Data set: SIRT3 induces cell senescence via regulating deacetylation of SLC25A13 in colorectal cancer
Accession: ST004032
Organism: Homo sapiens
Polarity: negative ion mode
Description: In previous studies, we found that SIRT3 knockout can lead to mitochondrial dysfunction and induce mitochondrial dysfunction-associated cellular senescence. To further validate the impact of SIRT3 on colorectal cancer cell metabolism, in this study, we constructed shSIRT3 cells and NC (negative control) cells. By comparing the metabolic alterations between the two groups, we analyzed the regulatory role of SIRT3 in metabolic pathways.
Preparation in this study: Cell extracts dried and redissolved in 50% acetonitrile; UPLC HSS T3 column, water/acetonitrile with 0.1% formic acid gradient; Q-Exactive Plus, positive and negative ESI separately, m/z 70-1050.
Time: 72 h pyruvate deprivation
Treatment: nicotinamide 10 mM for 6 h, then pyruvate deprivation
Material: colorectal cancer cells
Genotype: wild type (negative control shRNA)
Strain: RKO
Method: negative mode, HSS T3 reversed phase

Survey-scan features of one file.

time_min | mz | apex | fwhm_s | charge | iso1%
0.67 | 303.9113 | 4.0e5 | 5 | - | -
0.67 | 200.9511 | 3.8e5 | 4 | - | -
0.67 | 147.9719 | 1.7e5 | 4 | - | -
0.69 | 228.9621 | 1.6e6 | 5 | - | -
0.69 | 146.9641 | 1.4e6 | 4 | - | -
0.70 | 333.9367 | 1.6e6 | 4 | - | -
0.70 | 770.8619 | 1.5e6 | 4 | 1 | 32
0.70 | 394.8888 | 1.3e6 | 3 | - | -
0.70 | 469.9112 | 1.3e6 | 4 | - | -
0.70 | 401.9236 | 1.3e6 | 4 | - | -
0.70 | 838.8492 | 1.1e6 | 3 | - | -
0.70 | 290.9333 | 9.6e5 | 3 | - | -
0.70 | 265.9494 | 8.1e5 | 3 | - | -
0.70 | 718.8506 | 3.5e5 | 3 | - | -
0.72 | 702.8749 | 2.0e6 | 4 | 1 | 27
0.72 | 156.9735 | 1.9e6 | 3 | - | -
0.72 | 815.8527 | 1.5e6 | 3 | 1 | 39
0.72 | 747.8656 | 1.5e6 | 3 | 1 | 46
0.72 | 679.8786 | 1.3e6 | 3 | - | -
0.72 | 224.9613 | 1.1e6 | 4 | - | -
0.72 | 358.9205 | 8.2e5 | 4 | - | -
0.72 | 645.8846 | 7.9e5 | 3 | - | -
0.72 | 442.8922 | 7.1e5 | 6 | - | -
0.72 | 755.8518 | 6.9e5 | 3 | - | -
0.72 | 906.8360 | 6.0e5 | 4 | - | -
0.72 | 891.8257 | 5.6e5 | 3 | - | -
0.72 | 884.3415 | 5.6e5 | 3 | 2 | 67
0.72 | 714.3733 | 5.5e5 | 3 | - | -
0.72 | 816.3552 | 5.0e5 | 3 | 2 | 116
0.72 | 84.9887 | 3.9e5 | 4 | - | -
0.72 | 582.8743 | 3.8e5 | 3 | - | -
0.72 | 787.8418 | 3.6e5 | 4 | - | -
0.72 | 292.9491 | 3.5e5 | 3 | - | -
0.72 | 650.8617 | 3.5e5 | 3 | - | -
0.72 | 112.9774 | 2.0e5 | 4 | - | -
0.73 | 883.8403 | 1.4e6 | 3 | 1 | 27
0.73 | 781.8589 | 1.4e6 | 3 | 2 | 59
0.73 | 917.8345 | 1.4e6 | 3 | - | -
0.73 | 1019.8148 | 1.2e6 | 3 | - | -
0.73 | 951.8272 | 1.1e6 | 3 | 2 | 63
0.73 | 1005.8081 | 9.2e5 | 3 | - | -
0.73 | 380.9021 | 7.6e5 | 6 | - | -
0.73 | 790.8416 | 7.4e5 | 3 | - | -
0.73 | 584.8631 | 7.3e5 | 3 | - | -
0.73 | 789.8468 | 7.3e5 | 3 | - | -
0.73 | 578.8666 | 7.0e5 | 4 | - | -
0.73 | 862.8479 | 6.6e5 | 3 | - | -
0.73 | 448.8893 | 6.5e5 | 3 | - | -
0.73 | 925.8202 | 6.1e5 | 3 | - | -
0.73 | 687.8663 | 6.0e5 | 3 | - | -
0.73 | 857.8348 | 5.8e5 | 3 | - | -
0.73 | 809.3338 | 5.8e5 | 3 | - | -
0.73 | 748.3667 | 5.2e5 | 3 | 2 | 131
0.73 | 402.9088 | 4.8e5 | 4 | - | -
0.73 | 986.3222 | 4.7e5 | 3 | - | -
0.73 | 558.8844 | 4.2e5 | 3 | - | -
0.73 | 514.8874 | 3.7e5 | 4 | - | -
0.73 | 694.8574 | 3.4e5 | 3 | - | -
0.73 | 553.0201 | 3.3e5 | 3 | - | -
0.75 | 699.3658 | 2.2e6 | 3 | - | -
0.75 | 450.9052 | 2.2e6 | 3 | - | -
0.75 | 382.9180 | 2.1e6 | 4 | - | -
0.75 | 774.8368 | 1.9e6 | 3 | - | -
0.75 | 903.3274 | 1.9e6 | 3 | 1 | 15
0.75 | 1031.3142 | 1.8e6 | 3 | - | -
0.75 | 997.3201 | 1.6e6 | 3 | - | -
0.75 | 726.8737 | 1.5e6 | 3 | - | -
0.75 | 586.8794 | 1.5e6 | 3 | - | -
0.75 | 809.8346 | 1.4e6 | 3 | - | -
0.75 | 963.8270 | 1.3e6 | 3 | - | -
0.75 | 971.3148 | 1.3e6 | 3 | - | -
0.75 | 665.3716 | 1.2e6 | 3 | - | -
0.75 | 733.8586 | 1.1e6 | 3 | - | -
0.75 | 985.8207 | 8.8e5 | 3 | - | -
0.75 | 157.0100 | 8.7e5 | 5 | - | -
0.75 | 631.3799 | 7.8e5 | 3 | - | -
0.75 | 843.3290 | 7.6e5 | 3 | - | -
0.75 | 80.5410 | 7.5e5 | 3 | - | -
0.75 | 877.8223 | 7.1e5 | 3 | - | -
0.75 | 196.9452 | 7.0e5 | 4 | - | -
0.75 | 510.8789 | 6.8e5 | 5 | - | -
0.75 | 516.8760 | 5.9e5 | 3 | - | -
0.75 | 1027.8016 | 5.5e5 | 3 | - | -
0.75 | 993.8078 | 5.5e5 | 3 | - | -
0.75 | 782.8251 | 5.0e5 | 3 | - | -
0.75 | 1042.8112 | 4.6e5 | 3 | - | -
0.75 | 721.8601 | 4.5e5 | 3 | - | -
0.75 | 1014.7969 | 4.0e5 | 3 | - | -
0.75 | 292.9855 | 3.2e5 | 4 | - | -
0.76 | 128.9576 | 1.8e6 | 5 | - | -
0.78 | 102.9547 | 1.3e6 | 6 | - | -
0.79 | 308.9149 | 1.7e6 | 4 | - | -
0.81 | 418.7718 | 1.7e6 | 3 | - | -
0.81 | 396.7900 | 1.3e6 | 5 | - | -
0.82 | 296.7995 | 2.1e6 | 3 | - | -
0.82 | 172.9396 | 2.0e6 | 3 | - | -
0.82 | 420.7689 | 2.0e6 | 4 | - | -
0.82 | 478.7269 | 2.0e6 | 3 | - | -
0.82 | 302.8343 | 1.9e6 | 3 | - | -
0.82 | 460.7359 | 1.9e6 | 3 | - | -
0.82 | 350.7630 | 1.9e6 | 3 | - | -
0.82 | 304.8313 | 1.8e6 | 3 | - | -
0.82 | 412.8060 | 1.8e6 | 3 | - | -
0.82 | 234.8468 | 1.6e6 | 3 | - | -
0.82 | 236.8439 | 1.6e6 | 3 | - | -
0.82 | 474.7583 | 1.5e6 | 3 | - | -
0.82 | 408.7213 | 1.4e6 | 3 | - | -
0.82 | 472.6920 | 1.4e6 | 4 | - | -
0.82 | 514.6579 | 1.4e6 | 3 | - | -
0.82 | 476.7297 | 1.4e6 | 4 | - | -
0.82 | 412.7166 | 1.4e6 | 3 | - | -
0.82 | 528.6326 | 1.3e6 | 3 | - | -
0.82 | 584.5937 | 1.3e6 | 3 | - | -
0.82 | 480.7224 | 1.3e6 | 3 | - | -
0.82 | 296.8202 | 1.3e6 | 7 | - | -
0.82 | 164.9077 | 1.1e6 | 3 | - | -
0.82 | 400.7837 | 1.0e6 | 4 | - | -
0.82 | 232.8955 | 1.0e6 | 3 | - | -
0.82 | 422.7658 | 9.9e5 | 3 | - | -
0.82 | 118.9289 | 9.3e5 | 4 | - | -
0.82 | 366.7587 | 9.1e5 | 4 | - | -
0.82 | 342.8255 | 8.9e5 | 3 | - | -
0.82 | 458.6953 | 7.5e5 | 3 | - | -
0.82 | 310.7971 | 6.7e5 | 6 | - | -
0.82 | 590.6064 | 5.8e5 | 3 | - | -
0.84 | 572.6149 | 2.1e6 | 3 | - | -
0.84 | 468.6772 | 2.0e6 | 4 | - | -
0.84 | 354.7582 | 1.8e6 | 3 | - | -
0.84 | 466.7013 | 1.8e6 | 4 | - | -
0.84 | 398.7868 | 1.8e6 | 4 | - | -
0.84 | 410.7190 | 1.7e6 | 3 | - | -
0.84 | 161.9922 | 1.5e6 | 3 | - | -
0.84 | 380.7387 | 1.5e6 | 3 | - | -
0.84 | 586.5908 | 1.5e6 | 3 | - | -
0.84 | 398.7394 | 1.5e6 | 4 | - | -
0.84 | 526.6353 | 1.3e6 | 3 | - | -
0.84 | 804.4480 | 1.2e6 | 3 | - | -
0.84 | 802.4490 | 9.6e5 | 3 | - | -
0.84 | 472.6717 | 9.2e5 | 3 | - | -
0.84 | 574.6113 | 8.8e5 | 3 | - | -
0.84 | 594.6440 | 8.2e5 | 3 | - | -
0.84 | 582.6187 | 6.8e5 | 3 | - | -
0.84 | 532.6470 | 4.4e5 | 3 | - | -
0.85 | 526.6567 | 2.1e6 | 5 | - | -
0.85 | 450.7077 | 2.1e6 | 5 | - | -
0.85 | 796.4165 | 1.9e6 | 3 | - | -
0.85 | 794.4207 | 1.8e6 | 3 | - | -
0.85 | 792.4230 | 1.7e6 | 3 | - | -
0.85 | 344.7292 | 1.7e6 | 5 | - | -
0.85 | 586.6119 | 1.6e6 | 5 | - | -
0.85 | 508.6676 | 1.5e6 | 5 | - | -
0.85 | 574.5656 | 1.5e6 | 4 | - | -
0.85 | 584.6155 | 1.4e6 | 4 | - | -
0.85 | 470.6746 | 1.4e6 | 3 | - | -
0.85 | 486.6662 | 1.4e6 | 4 | - | -
0.85 | 224.8178 | 1.3e6 | 7 | - | -
0.85 | 484.6716 | 1.2e6 | 4 | - | -
0.85 | 398.7266 | 1.2e6 | 4 | - | -
0.85 | 808.3959 | 1.1e6 | 3 | - | -
0.85 | 566.6238 | 1.1e6 | 4 | - | -
0.85 | 798.4125 | 1.1e6 | 3 | - | -
0.85 | 588.6093 | 1.0e6 | 4 | - | -
0.85 | 524.6593 | 9.9e5 | 4 | - | -
0.85 | 542.6300 | 9.7e5 | 4 | - | -
0.85 | 399.7255 | 9.6e5 | 4 | - | -
0.85 | 440.7178 | 9.6e5 | 4 | - | -
0.85 | 346.7263 | 8.5e5 | 4 | - | -
0.85 | 396.7297 | 7.9e5 | 4 | - | -
0.85 | 600.5902 | 7.7e5 | 4 | - | -
0.85 | 646.5691 | 7.3e5 | 4 | - | -
0.85 | 642.5750 | 6.6e5 | 4 | - | -
0.85 | 498.6758 | 6.4e5 | 3 | - | -
0.85 | 630.5720 | 6.3e5 | 3 | - | -
0.85 | 626.5777 | 6.2e5 | 3 | - | -
0.85 | 428.7090 | 5.8e5 | 4 | - | -
0.85 | 590.6541 | 5.5e5 | 7 | - | -
0.86 | 226.8149 | 2.0e6 | 5 | - | -
0.86 | 400.6904 | 1.9e6 | 3 | - | -
0.86 | 504.6757 | 1.9e6 | 5 | - | -
0.86 | 404.7319 | 1.8e6 | 7 | - | -
0.86 | 92.9238 | 1.7e6 | 7 | - | -
0.86 | 448.6662 | 1.7e6 | 3 | - | -
0.86 | 458.6492 | 1.7e6 | 3 | - | -
0.86 | 506.6245 | 1.7e6 | 3 | - | -
0.86 | 460.6462 | 1.7e6 | 5 | - | -
0.86 | 520.6015 | 1.5e6 | 3 | - | -
0.86 | 214.8349 | 1.5e6 | 5 | - | -
0.86 | 448.7142 | 1.5e6 | 4 | - | -
0.86 | 810.3928 | 1.5e6 | 3 | - | -
0.86 | 340.7348 | 1.4e6 | 4 | - | -
0.86 | 530.6503 | 1.3e6 | 4 | - | -
0.86 | 397.7283 | 1.3e6 | 3 | - | -
0.86 | 580.5569 | 1.3e6 | 3 | - | -
0.86 | 516.6076 | 1.3e6 | 3 | - | -
0.86 | 288.7680 | 1.2e6 | 6 | - | -
0.86 | 644.5719 | 1.2e6 | 3 | - | -
0.86 | 274.7909 | 1.2e6 | 5 | - | -
0.86 | 402.7347 | 1.1e6 | 6 | - | -
0.86 | 332.7496 | 1.1e6 | 3 | - | -
0.86 | 544.6261 | 1.0e6 | 5 | - | -
0.86 | 602.5847 | 1.0e6 | 3 | - | -
0.86 | 530.6984 | 9.9e5 | 6 | - | -
0.86 | 168.8559 | 9.8e5 | 5 | - | -
0.86 | 444.7196 | 9.2e5 | 3 | - | -
0.86 | 166.8588 | 9.0e5 | 6 | - | -
0.86 | 211.9693 | 8.8e5 | 6 | - | -
0.86 | 228.8121 | 7.8e5 | 4 | - | -
0.86 | 156.8760 | 7.6e5 | 7 | - | -
0.86 | 426.7124 | 7.3e5 | 5 | - | -
0.86 | 191.9843 | 7.3e5 | 5 | - | -
0.86 | 131.0807 | 6.5e5 | 4 | - | -
0.88 | 189.9872 | 2.1e6 | 7 | - | -
0.88 | 446.7169 | 2.0e6 | 4 | - | -
0.88 | 178.0049 | 1.7e6 | 3 | - | -
0.88 | 346.7737 | 1.5e6 | 12 | - | -
0.88 | 127.0494 | 1.4e6 | 4 | - | -
0.88 | 260.9781 | 1.4e6 | 4 | - | -
0.88 | 181.9643 | 1.2e6 | 8 | - | -
0.88 | 406.7288 | 1.2e6 | 5 | - | -
0.88 | 407.9878 | 1.2e6 | 3 | - | -
0.88 | 262.9750 | 1.1e6 | 6 | - | -
0.88 | 233.9669 | 1.0e6 | 3 | - | -
0.88 | 318.9363 | 9.8e5 | 3 | - | -
0.88 | 320.9333 | 9.3e5 | 3 | - | -
0.88 | 348.7708 | 7.8e5 | 9 | - | -
0.89 | 459.8163 | 2.0e6 | 3 | - | -
0.89 | 147.0413 | 1.7e6 | 3 | - | -
0.89 | 403.8546 | 1.6e6 | 3 | - | -
0.89 | 299.9175 | 1.5e6 | 3 | - | -
0.89 | 197.9688 | 1.5e6 | 8 | - | -
0.89 | 189.0500 | 1.4e6 | 3 | - | -
0.89 | 213.0156 | 1.4e6 | 5 | - | -
0.89 | 168.0414 | 1.4e6 | 7 | - | -
0.89 | 174.0440 | 1.3e6 | 3 | - | -
0.89 | 409.9846 | 1.3e6 | 4 | - | -
0.89 | 519.8190 | 1.0e6 | 4 | - | -
0.89 | 344.7765 | 1.0e6 | 9 | - | -
0.89 | 352.0264 | 1.0e6 | 5 | - | -
0.89 | 470.7425 | 8.7e5 | 6 | - | -
0.89 | 508.7161 | 8.1e5 | 6 | - | -
0.89 | 471.9848 | 7.9e5 | 5 | - | -
0.90 | 241.9591 | 1.9e6 | 4 | - | -
0.90 | 383.9174 | 1.9e6 | 4 | - | -
0.90 | 277.0498 | 1.9e6 | 4 | - | -
0.90 | 140.0100 | 1.8e6 | 8 | - | -
0.90 | 252.8564 | 1.5e6 | 6 | - | -
0.90 | 214.0319 | 1.5e6 | 5 | - | -
0.90 | 219.9769 | 1.5e6 | 4 | - | -
0.90 | 523.8607 | 1.5e6 | 4 | - | -
0.90 | 525.8575 | 1.3e6 | 4 | - | -
0.90 | 350.0293 | 1.3e6 | 6 | - | -
0.90 | 521.8160 | 1.3e6 | 3 | - | -
0.90 | 205.0814 | 1.2e6 | 3 | - | -
0.90 | 129.0174 | 1.1e6 | 5 | - | -
0.90 | 476.9561 | 1.1e6 | 4 | - | -
0.90 | 272.0061 | 1.1e6 | 8 | - | -
0.90 | 419.8761 | 9.9e5 | 3 | - | -
0.90 | 469.9876 | 9.1e5 | 3 | - | -
0.90 | 581.8186 | 8.7e5 | 4 | - | -
0.90 | 202.0817 | 8.7e5 | 3 | - | -
0.90 | 265.0194 | 6.6e5 | 4 | - | -
0.90 | 290.8125 | 5.8e5 | 5 | - | -
0.92 | 505.9200 | 1.9e6 | 4 | - | -
0.92 | 247.0558 | 1.9e6 | 5 | - | -
0.92 | 310.8624 | 1.7e6 | 7 | - | -
0.92 | 527.9017 | 1.5e6 | 5 | - | -
0.92 | 288.8154 | 1.5e6 | 9 | - | -
0.92 | 98.9719 | 1.4e6 | 7 | - | -
0.92 | 585.8603 | 1.4e6 | 3 | - | -
0.92 | 251.9879 | 1.3e6 | 4 | - | -
0.92 | 376.9350 | 1.2e6 | 6 | - | -
0.92 | 412.0291 | 1.2e6 | 5 | - | -
0.92 | 358.0063 | 1.1e6 | 4 | - | -
0.92 | 259.9694 | 1.1e6 | 4 | - | -
0.92 | 408.7711 | 1.0e6 | 9 | - | -
0.92 | 281.9773 | 8.9e5 | 3 | - | -
0.92 | 230.8566 | 8.8e5 | 4 | - | -
0.92 | 334.0059 | 7.6e5 | 4 | - | -
0.92 | 228.8594 | 6.4e5 | 9 | - | -
0.92 | 303.0006 | 5.4e5 | 5 | - | -
0.92 | 267.0711 | 5.1e5 | 6 | - | -
0.92 | 237.9874 | 2.7e5 | 3 | - | -
0.93 | 454.7997 | 2.1e6 | 4 | - | -
0.93 | 436.9380 | 2.0e6 | 7 | - | -
0.93 | 259.8068 | 2.0e6 | 5 | - | -
0.93 | 170.9004 | 1.9e6 | 6 | - | -
0.93 | 396.8409 | 1.9e6 | 3 | - | -
0.93 | 318.9766 | 1.7e6 | 5 | - | -
0.93 | 374.9380 | 1.7e6 | 7 | - | -
0.93 | 342.8729 | 1.6e6 | 5 | - | -
0.93 | 207.0081 | 1.6e6 | 3 | - | -
0.93 | 394.7964 | 1.5e6 | 5 | - | -
0.93 | 256.8753 | 1.4e6 | 8 | - | -
0.93 | 326.9252 | 1.4e6 | 4 | - | -
0.93 | 514.8026 | 1.3e6 | 3 | - | -
0.93 | 512.7579 | 1.2e6 | 4 | - | -
0.93 | 290.8599 | 1.2e6 | 3 | - | -
0.93 | 286.8182 | 1.2e6 | 9 | - | -
0.93 | 232.9009 | 1.2e6 | 6 | - | -
0.93 | 292.9221 | 1.2e6 | 3 | - | -
0.93 | 474.7843 | 1.1e6 | 4 | - | -
0.93 | 254.9009 | 1.0e6 | 6 | - | -
0.93 | 312.8594 | 1.0e6 | 7 | - | -
0.93 | 138.9128 | 1.0e6 | 8 | - | -
0.93 | 494.8963 | 1.0e6 | 4 | - | -
0.93 | 172.8976 | 9.5e5 | 6 | - | -
0.93 | 209.0052 | 9.4e5 | 3 | - | -
0.93 | 346.9901 | 9.4e5 | 5 | - | -
0.93 | 416.8262 | 9.2e5 | 3 | - | -
0.93 | 350.8152 | 8.9e5 | 3 | - | -
0.93 | 356.8231 | 8.5e5 | 3 | - | -
0.93 | 556.8956 | 8.0e5 | 3 | - | -
0.93 | 410.8179 | 7.2e5 | 3 | - | -
0.93 | 506.7191 | 6.8e5 | 6 | - | -
0.93 | 510.7132 | 6.6e5 | 6 | - | -
0.93 | 224.9323 | 5.6e5 | 3 | - | -
0.95 | 448.7611 | 1.7e6 | 7 | - | -
0.95 | 277.1029 | 1.3e6 | 4 | - | -
0.95 | 412.8805 | 1.3e6 | 9 | - | -
0.95 | 348.8181 | 1.2e6 | 6 | - | -
0.95 | 228.9636 | 8.6e5 | 14 | - | -
0.95 | 241.0105 | 7.8e5 | 16 | - | -
0.95 | 136.8898 | 7.8e5 | 15 | - | -
0.95 | 197.0206 | 7.8e5 | 17 | - | -
0.95 | 257.0555 | 7.6e5 | 3 | - | -
0.95 | 286.9692 | 7.1e5 | 4 | - | -
0.95 | 476.7812 | 6.8e5 | 3 | - | -
0.95 | 398.0239 | 6.4e5 | 7 | - | -
0.95 | 466.7319 | 6.3e5 | 3 | - | -
0.96 | 234.0136 | 1.4e6 | 4 | - | -
0.96 | 220.0811 | 1.1e6 | 5 | - | -
0.96 | 175.0707 | 1.1e6 | 3 | - | -
0.96 | 330.0583 | 8.1e5 | 8 | - | -
0.96 | 258.0371 | 6.8e5 | 6 | - | -
0.97 | 347.0737 | 1.8e6 | 3 | - | -
0.97 | 346.0706 | 1.7e6 | 4 | - | -
0.97 | 379.0808 | 9.4e5 | 3 | - | -
0.97 | 253.0488 | 7.8e5 | 4 | - | -
0.97 | 192.9884 | 7.7e5 | 8 | - | -
0.97 | 274.0323 | 6.7e5 | 3 | - | -
0.97 | 119.0330 | 5.3e5 | 8 | - | -
0.99 | 382.9823 | 2.1e6 | 3 | - | -
0.99 | 824.0075 | 1.7e6 | 3 | - | -
0.99 | 190.0704 | 1.5e6 | 3 | - | -
0.99 | 266.0868 | 1.5e6 | 3 | - | -
0.99 | 162.9761 | 1.2e6 | 5 | - | -
0.99 | 347.9961 | 1.1e6 | 6 | - | -
0.99 | 404.0126 | 1.0e6 | 3 | - | -
0.99 | 341.0375 | 9.9e5 | 3 | - | -
0.99 | 442.0010 | 5.9e5 | 3 | - | -
1.00 | 845.9878 | 1.8e6 | 3 | - | -
1.00 | 743.9704 | 1.8e6 | 3 | - | -
1.00 | 805.9705 | 1.4e6 | 4 | - | -
1.00 | 354.1027 | 1.4e6 | 5 | - | -
1.00 | 601.0068 | 1.3e6 | 4 | - | -
1.00 | 867.9694 | 1.3e6 | 4 | - | -
1.00 | 696.0408 | 1.2e6 | 3 | - | -
1.00 | 420.0078 | 1.1e6 | 4 | - | -
1.00 | 753.0813 | 8.3e5 | 4 | - | -
1.02 | 116.0334 | 1.8e6 | 14 | - | -
1.02 | 272.9094 | 9.6e5 | 5 | - | -
1.02 | 250.9272 | 8.0e5 | 3 | - | -
1.02 | 256.9950 | 5.3e5 | 3 | - | -
1.02 | 144.0284 | 4.5e5 | 5 | - | -
1.03 | 192.9683 | 2.2e6 | 4 | - | -
1.03 | 372.9303 | 2.0e6 | 5 | - | -
1.03 | 117.0174 | 2.0e6 | 60 | - | -
1.03 | 332.9123 | 1.7e6 | 4 | - | -
1.03 | 270.9124 | 1.5e6 | 4 | - | -
1.03 | 310.9305 | 1.5e6 | 5 | - | -
1.03 | 248.9303 | 1.4e6 | 4 | - | -
1.03 | 230.9897 | 1.3e6 | 4 | - | -
1.03 | 257.8779 | 1.2e6 | 6 | - | -
1.03 | 214.9504 | 1.2e6 | 4 | - | -
1.03 | 124.9991 | 1.1e6 | 4 | - | -
1.03 | 350.9486 | 9.5e5 | 6 | - | -
1.03 | 259.8750 | 8.9e5 | 5 | - | -
1.03 | 330.8678 | 7.4e5 | 3 | - | -
1.03 | 470.9065 | 7.1e5 | 3 | - | -
1.03 | 363.9803 | 6.5e5 | 7 | - | -
1.03 | 302.0479 | 6.3e5 | 6 | - | -
1.03 | 452.8703 | 6.3e5 | 3 | - | -
1.03 | 295.8515 | 6.3e5 | 5 | - | -
1.03 | 368.8886 | 5.9e5 | 4 | - | -
1.03 | 390.8707 | 5.8e5 | 7 | - | -
1.03 | 290.8598 | 5.6e5 | 10 | - | -
1.03 | 261.8040 | 5.5e5 | 13 | - | -
1.03 | 415.0234 | 4.6e5 | 6 | - | -
1.03 | 393.0425 | 4.6e5 | 3 | - | -
1.03 | 327.0085 | 4.6e5 | 6 | - | -
1.03 | 312.9277 | 4.5e5 | 5 | - | -
1.03 | 340.9877 | 4.2e5 | 10 | - | -
1.03 | 222.9143 | 4.0e5 | 3 | - | -
1.03 | 334.7935 | 3.6e5 | 7 | - | -
1.05 | 250.8593 | 2.1e6 | 12 | - | -
1.05 | 132.0283 | 1.8e6 | 11 | - | -
1.05 | 336.0494 | 1.4e6 | 12 | - | -
1.05 | 452.8027 | 1.1e6 | 11 | - | -
1.05 | 476.9562 | 8.1e5 | 9 | - | -
1.05 | 448.7609 | 8.1e5 | 11 | - | -
